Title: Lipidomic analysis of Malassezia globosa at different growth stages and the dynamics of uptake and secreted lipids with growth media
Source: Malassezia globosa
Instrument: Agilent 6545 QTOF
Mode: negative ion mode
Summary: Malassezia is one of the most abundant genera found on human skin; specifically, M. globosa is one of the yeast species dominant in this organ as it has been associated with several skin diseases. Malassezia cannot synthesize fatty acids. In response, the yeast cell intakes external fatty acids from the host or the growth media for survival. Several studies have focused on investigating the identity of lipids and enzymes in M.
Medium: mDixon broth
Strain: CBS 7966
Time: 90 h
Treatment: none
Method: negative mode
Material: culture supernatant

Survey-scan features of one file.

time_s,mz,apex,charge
39,146.966,4.5e3,-
39,129.976,5.6e3,-
40,1309.724,4.2e3,1
40,1397.778,3.2e3,1
41,1265.698,4.8e3,1
41,1177.646,4.7e3,1
41,1133.620,4.3e3,1
41,1353.750,4.0e3,1
41,1221.672,4.6e3,1
41,1045.566,3.0e3,1
41,1089.593,3.2e3,1
42,955.971,3.5e3,-
42,348.954,2.8e3,-
42,288.988,6.0e3,1
42,334.939,3.4e3,-
43,215.005,6.5e3,-
43,274.972,2.9e3,-
43,182.979,4.9e3,-
43,259.062,7.1e3,1
43,165.056,3.1e3,-
43,325.186,2.8e3,-
44,191.074,1.6e5,1
44,190.077,4.0e4,-
44,219.069,3.6e4,1
44,117.037,3.5e4,-
44,405.137,2.3e4,1
44,189.058,2.0e4,1
44,404.140,1.2e4,-
44,433.132,1.1e4,1
44,116.040,9.9e3,-
44,218.072,9.4e3,-
44,315.038,8.9e3,1
44,432.136,6.1e3,-
44,188.061,6.0e3,-
44,131.071,3.1e3,-
44,265.089,1.0e4,1
44,231.068,9.4e3,-
44,145.031,8.3e3,1
44,231.105,7.0e3,-
44,247.063,5.4e3,1
44,187.079,4.3e3,-
44,276.051,3.9e3,-
44,217.052,3.5e3,-
44,291.107,3.3e3,-
44,119.035,6.5e3,-
45,146.966,6.1e3,-
47,196.994,3.8e3,-
47,229.021,5.2e3,1
47,462.287,3.4e4,1
48,187.098,9.8e3,1
48,287.045,3.8e3,-
49,248.972,3.2e3,-
49,442.261,4.7e3,1
49,559.020,3.7e3,1
49,112.986,1.8e4,-
49,378.992,2.9e3,-
50,651.005,3.7e4,1
50,374.997,2.2e4,1
50,434.999,2.0e4,-
50,436.997,1.3e4,-
50,347.002,8.0e3,-
50,435.017,4.8e3,-
50,436.012,4.3e3,-
50,350.001,3.3e3,-
50,421.039,2.9e3,1
50,346.006,2.8e3,-
50,653.003,5.0e4,1
50,358.980,1.6e4,1
50,356.983,1.4e4,1
50,384.001,1.2e4,1
50,303.003,1.1e4,1
50,492.298,9.8e3,1
50,201.114,9.1e3,1
50,650.008,8.1e3,-
50,194.046,7.9e3,1
50,121.030,7.8e3,-
50,656.997,5.8e3,1
50,374.001,5.3e3,-
50,665.029,3.8e3,1
50,444.277,3.5e3,-
50,321.006,2.6e5,1
50,152.035,4.9e4,1
50,325.000,2.7e4,1
50,257.034,1.7e4,1
50,151.028,1.6e4,-
50,350.996,8.2e3,1
50,437.012,6.3e3,-
50,176.036,5.0e3,-
50,348.003,4.7e3,-
50,439.007,3.0e3,-
50,794.302,2.9e3,1
50,391.010,2.9e3,-
51,464.304,3.2e5,1
51,348.999,1.4e4,-
51,786.315,6.9e3,1
51,489.102,5.9e3,1
51,911.602,5.2e3,1
51,951.593,5.0e3,1
51,929.612,4.7e4,1
51,508.310,3.1e3,1
